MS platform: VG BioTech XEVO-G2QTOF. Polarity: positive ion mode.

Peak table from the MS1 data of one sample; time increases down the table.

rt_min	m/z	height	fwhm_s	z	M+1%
12.54	289.141	7.2e2	10	-	-
12.54	349.179	6.7e2	1	-	-
12.54	236.963	5.0e2	2	-	-
12.54	171.147	3.5e2	1	-	-
12.54	536.168	4.5e2	1	-	-
12.54	233.081	3.4e2	1	-	-
12.55	234.967	4.5e2	1	-	-
12.55	207.156	4.1e2	1	-	-
12.56	367.184	5.4e2	2	-	-
12.56	251.187	3.5e2	1	-	-
12.56	354.409	6.7e2	8	-	-
12.56	335.200	5.3e2	1	-	-
12.56	365.166	3.7e2	1	-	-
12.56	254.150	3.6e2	2	-	-
12.57	234.961	4.9e2	1	-	-
12.57	354.418	3.6e2	1	-	-
12.58	349.175	4.9e2	1	-	-
12.58	349.186	3.2e2	1	-	-
12.58	236.964	5.3e2	1	-	-
12.58	240.159	3.2e2	1	-	-
12.58	130.159	9.0e2	5	-	-
12.58	365.173	3.9e2	4	-	-
12.58	351.189	3.7e2	1	-	-
12.58	558.098	3.3e2	2	-	-
12.59	142.125	5.8e2	1	-	-
12.59	335.201	4.3e2	2	-	-
12.59	236.961	3.6e2	2	-	-
12.59	353.211	3.4e2	1	-	-
12.59	111.092	3.7e2	1	-	-
12.59	235.184	3.3e2	1	-	-
12.60	367.189	4.3e2	1	-	-
12.60	365.164	4.9e2	0	-	-
12.61	363.156	3.5e2	1	-	-
12.61	103.131	3.2e2	1	-	-
12.61	207.158	3.7e2	2	-	-
12.62	236.964	3.9e2	1	-	-
12.62	251.185	3.4e2	1	-	-
12.62	335.207	3.7e2	1	1	23
12.62	234.964	5.3e2	4	-	-
12.62	349.178	5.3e2	2	-	-
12.62	557.085	4.3e2	1	1	43
12.62	381.166	4.0e2	1	-	-
12.63	254.153	6.9e2	1	-	-
12.63	236.144	6.0e2	3	-	-
12.63	171.149	5.0e2	6	-	-
12.64	236.967	3.7e2	1	-	-
12.64	351.191	5.7e2	1	-	-
12.65	112.087	6.2e2	5	-	-
12.65	182.190	4.4e2	6	-	-
12.65	234.959	3.3e2	1	-	-
12.66	254.153	5.5e2	1	-	-
12.66	367.182	3.5e2	1	-	-
12.66	363.152	3.5e2	1	-	-
12.66	231.097	3.8e2	0	-	-
12.67	289.135	4.4e2	1	1	19
12.67	254.155	5.8e2	1	-	-
12.67	349.176	4.8e2	1	-	-
12.68	289.146	5.5e2	1	-	-
12.68	365.167	3.6e2	2	-	-
12.69	111.092	5.5e2	4	-	-
12.69	207.158	3.3e2	2	-	-
12.70	289.142	7.7e2	5	-	-
12.70	236.962	5.8e2	6	-	-
12.70	254.152	4.4e2	1	-	-
12.70	351.193	3.6e2	2	-	-
12.70	124.084	4.2e2	1	-	-
12.71	367.182	4.4e2	1	-	-
12.71	236.145	3.7e2	1	-	-
12.71	335.197	5.1e2	2	-	-
12.71	351.189	4.7e2	0	-	-
12.71	146.983	6.9e2	1	-	-
12.72	128.108	6.1e2	2	-	-
12.72	349.173	3.7e2	1	-	-
12.73	234.965	5.6e2	1	-	-
12.73	112.087	4.1e2	1	-	-
12.73	124.086	6.9e2	5	-	-
12.73	349.176	5.1e2	3	-	-
12.74	381.165	3.4e2	1	-	-
12.74	111.089	4.6e2	0	-	-
12.74	351.189	4.2e2	1	-	-
12.74	335.198	6.1e2	3	-	-
12.74	153.138	5.0e2	1	-	-
12.75	367.193	3.2e2	1	-	-
12.76	236.961	5.3e2	1	-	-
12.76	104.107	7.5e2	1	-	-
12.77	169.046	4.6e2	1	-	-
12.77	409.181	7.0e2	1	-	-
12.77	183.977	4.8e2	1	-	-
12.77	144.987	8.5e2	1	-	-
12.77	392.041	7.3e2	1	-	-
12.77	382.930	6.8e2	1	-	-
12.77	441.118	6.4e2	1	1	24
12.77	251.139	5.8e2	1	-	-
12.77	411.097	5.5e2	1	-	-
12.77	393.066	5.5e2	1	-	-
12.77	182.023	5.4e2	0	-	-
12.77	158.116	5.2e2	1	-	-
12.77	307.082	5.1e2	1	-	-
12.77	121.066	3.6e2	1	-	-
12.78	425.161	6.2e2	1	-	-
12.78	128.107	6.0e2	1	-	-
12.78	113.107	5.6e2	1	-	-
12.78	138.055	5.2e2	1	-	-
12.78	441.107	3.9e2	1	-	-
12.78	453.202	3.9e2	0	-	-
12.78	434.154	3.5e2	0	-	-
12.78	203.564	6.5e2	1	-	-
12.78	438.047	5.9e2	1	-	-
12.78	393.049	5.5e2	1	-	-
12.78	251.136	4.0e2	2	-	-
12.78	85.028	3.8e2	1	-	-
12.78	497.250	3.3e2	2	-	-
12.78	145.049	5.9e2	1	-	-
12.78	179.996	3.7e2	2	-	-
12.78	132.139	3.6e2	1	-	-
12.78	341.897	3.2e2	1	-	-
12.78	137.963	7.3e2	2	-	-
12.78	449.110	5.6e2	1	-	-
12.78	382.923	5.0e2	1	1	37
12.78	341.903	4.2e2	1	-	-
12.78	491.061	3.3e2	1	-	-
12.78	160.025	7.4e2	1	-	-
12.78	200.026	6.8e2	1	-	-
12.78	127.040	5.6e2	1	-	-
12.78	399.041	4.2e2	1	-	-
12.79	220.537	9.3e2	1	2	19
12.79	343.923	7.8e2	1	-	-
12.79	94.547	5.5e2	1	-	-
12.79	221.537	4.8e2	0	-	-
12.79	314.903	4.1e2	0	-	-
12.79	355.932	3.9e2	1	-	-
12.79	147.076	3.3e2	2	-	-
12.79	313.905	9.1e2	2	-	-
12.79	110.009	8.2e2	1	-	-
12.79	236.989	6.9e2	1	-	-
12.79	203.562	6.7e2	1	-	-
12.79	353.087	3.8e2	0	-	-
12.79	315.927	3.7e2	1	-	-
12.79	200.024	5.8e2	1	-	-
12.79	190.978	5.1e2	1	-	-
12.79	257.937	4.1e2	1	-	-
12.79	73.530	3.2e2	1	-	-
12.79	332.921	3.2e2	1	-	-
12.79	109.521	8.9e2	2	-	-
12.79	154.966	8.4e2	3	-	-
12.79	89.008	5.2e2	1	-	-
12.79	180.003	4.7e2	1	-	-
12.79	182.023	4.5e2	2	-	-
12.79	288.890	3.6e2	1	-	-
12.79	153.958	5.1e2	2	-	-
12.79	334.905	3.4e2	1	-	-
12.80	99.512	8.2e2	2	-	-
12.80	289.980	8.1e2	2	-	-
12.80	256.912	6.3e2	1	-	-
12.80	98.960	4.6e2	1	-	-
12.80	332.909	3.4e2	1	-	-
12.80	95.044	3.3e2	2	-	-
12.80	132.531	7.9e2	2	-	-
12.80	141.958	7.5e2	2	-	-
12.80	92.503	7.0e2	2	-	-
12.80	125.972	6.9e2	2	-	-
12.80	167.013	6.4e2	2	-	-
12.80	99.969	6.4e2	1	-	-
12.80	73.533	3.6e2	1	-	-
12.80	231.975	5.8e2	1	-	-
12.80	125.985	5.3e2	2	-	-
12.80	92.005	4.6e2	2	-	-
12.80	226.012	4.4e2	2	-	-
12.80	138.979	3.7e2	2	-	-
12.80	176.953	6.0e2	2	-	-
12.80	158.003	5.9e2	1	1	15
12.80	100.510	4.2e2	2	-	-
12.80	160.983	3.9e2	3	-	-
12.80	291.973	3.2e2	1	-	-
12.80	117.959	7.5e2	2	-	-
12.80	102.033	6.2e2	2	-	-
12.80	113.518	4.3e2	2	-	-
12.81	91.007	8.6e2	1	-	-
12.81	203.969	7.0e2	1	-	-
12.81	183.991	4.0e2	0	-	-
12.81	89.506	4.0e2	1	-	-
12.81	181.015	3.3e2	1	-	-
12.81	203.972	5.5e2	1	-	-
12.81	258.907	3.6e2	1	-	-
12.81	81.522	3.2e2	1	-	-
12.81	174.956	7.9e2	2	-	-
12.81	100.510	3.9e2	2	-	-
12.81	231.972	3.7e2	1	-	-
12.81	132.036	3.4e2	2	-	-
12.81	98.962	3.6e2	1	-	-
12.81	143.983	7.0e2	1	-	-
12.81	258.912	3.9e2	2	-	-
12.82	224.990	4.7e2	1	-	-
12.82	284.908	4.9e2	1	-	-
12.82	258.917	4.0e2	1	-	-
12.82	180.002	3.9e2	2	-	-
12.82	138.982	3.6e2	1	-	-
12.83	302.899	4.4e2	1	-	-
12.83	256.919	6.1e2	1	-	-
12.83	180.006	3.3e2	1	-	-
